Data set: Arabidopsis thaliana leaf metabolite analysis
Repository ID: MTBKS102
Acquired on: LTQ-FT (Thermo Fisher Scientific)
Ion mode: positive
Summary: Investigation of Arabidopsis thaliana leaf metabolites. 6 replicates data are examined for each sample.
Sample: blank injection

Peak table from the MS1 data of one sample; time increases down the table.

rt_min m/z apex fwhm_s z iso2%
52.61 937.587 5.5e4 26 - -
52.61 236.184 4.1e4 24 - -
52.61 770.490 3.9e4 33 - -
52.70 938.590 2.6e4 15 - -
52.71 769.486 7.2e4 42 - -
52.76 235.181 2.1e5 4 - -
52.76 235.182 5.0e4 6 - -
52.79 308.001 7.6e4 5 - -
52.82 235.181 2.5e5 25 - -
52.82 607.265 3.6e4 4 - -
52.88 236.184 4.5e4 13 - -
52.88 235.183 4.1e4 5 - -
52.89 380.032 2.6e4 75 - -
52.91 271.188 3.1e4 39 - -
53.00 236.184 4.2e4 20 - -
53.01 308.001 8.7e4 5 - -
53.08 1126.688 9.2e4 236 - -
53.09 235.181 2.2e5 3 - -
53.13 235.181 2.3e5 4 - -
53.17 235.181 2.7e5 16 - -
53.17 309.998 1.1e5 27 - -
53.24 311.995 3.9e4 55 - -
53.27 235.178 2.9e4 55 - -
53.29 308.003 2.3e4 17 - -
53.29 311.001 2.1e4 9 - -
53.36 1123.846 2.7e4 7 - -
53.36 1255.538 2.5e4 7 - -
53.38 235.181 2.5e5 17 1 -
53.42 1109.664 2.2e4 9 - -
53.45 308.001 1.1e5 23 1 21
53.47 235.181 2.0e5 4 1 -
53.56 235.180 2.6e5 12 - -
53.56 308.001 1.1e5 28 - -
53.59 937.584 3.2e4 3 - -
53.59 1109.657 2.6e4 5 - -
53.60 236.184 3.5e4 5 - -
53.65 1140.655 4.0e4 5 - -
53.76 378.035 7.0e4 182 - -
53.79 1101.696 3.4e4 7 1 -
53.82 235.181 2.5e5 27 - -
53.82 937.587 2.1e4 21 - -
53.86 236.184 3.9e4 4 - -
53.91 236.184 3.8e4 15 - -
54.02 1127.694 2.5e4 14 - -
54.03 380.032 2.6e4 36 - -
54.04 235.181 2.4e5 12 - -
54.04 609.281 2.1e5 298 1 -
54.09 309.998 1.3e5 39 1 33
54.09 271.188 2.6e4 25 - -
54.12 1253.533 2.5e4 9 - -
54.15 308.001 1.1e5 63 - -
54.15 236.184 4.2e4 15 - -
54.20 235.181 2.4e5 9 - -
54.20 311.995 4.1e4 5 - -
54.29 1125.766 2.2e4 6 - -
54.30 1125.632 3.9e4 22 - -
54.32 1101.697 3.4e4 42 - -
54.38 811.418 2.2e4 6 - -
54.45 235.180 2.5e5 10 - -
54.51 235.177 2.7e4 47 - -
54.56 235.180 2.3e5 8 1 -
54.59 380.032 2.1e4 27 - -
54.60 236.184 3.2e4 5 - -
54.65 311.995 3.1e4 25 - -
54.67 271.188 3.6e4 12 - -
54.71 309.999 7.3e4 5 - -
54.74 235.181 2.1e5 4 - -
54.77 235.181 2.2e5 11 - -
54.80 309.998 9.7e4 18 1 -
54.86 235.181 2.5e5 11 1 -
54.94 1123.678 1.4e6 521 1 25
54.94 271.188 4.9e4 15 - -
54.94 1140.656 4.7e4 16 1 -
54.94 646.272 4.2e4 15 - -
54.94 236.184 3.6e4 4 - -
54.95 235.181 2.0e5 4 1 -
54.98 645.268 1.1e5 15 - -
54.98 1139.652 6.9e4 11 - -
54.98 814.988 2.1e4 5 - -
54.98 816.984 2.1e4 9 - -
55.04 607.265 4.3e4 4 1 -
55.04 1101.698 3.8e4 8 1 23
55.04 1118.723 2.5e4 6 1 -
55.05 512.273 2.3e4 5 1 -
55.33 607.265 2.2e4 10 - -
55.34 810.414 9.1e4 5 2 -
55.34 1139.653 6.1e4 8 - -
55.34 829.894 3.7e4 5 - -
55.34 821.406 2.6e4 4 2 -
55.37 1123.679 7.6e4 7 1 24
55.61 553.262 3.2e4 8 3 -
55.62 1123.679 1.4e5 8 1 24
55.62 1139.652 7.2e4 7 1 25
55.62 1103.702 3.0e4 7 - -
55.67 1101.696 1.5e5 7 1 -
55.70 310.000 5.1e4 6 - -
55.74 309.998 6.9e4 12 - -
55.80 609.281 5.5e5 17 - -
55.80 553.596 2.9e4 11 - -
55.85 308.001 6.0e4 6 1 -
55.85 553.261 3.7e4 10 - -
55.95 311.995 2.2e4 36 - -
56.20 309.999 5.5e4 4 - -
56.34 308.001 7.2e4 23 - -
56.34 810.889 2.0e4 52 - -
56.35 810.415 2.8e5 46 2 -
56.35 553.262 4.7e4 17 - -
56.35 607.266 4.3e4 29 - -
56.35 311.995 2.4e4 20 - -
56.37 308.002 6.4e4 10 1 110
56.56 308.001 5.6e4 9 - -
56.61 309.998 5.9e4 7 - -
56.74 308.001 6.5e4 8 - -
56.93 812.419 4.0e4 6 - -
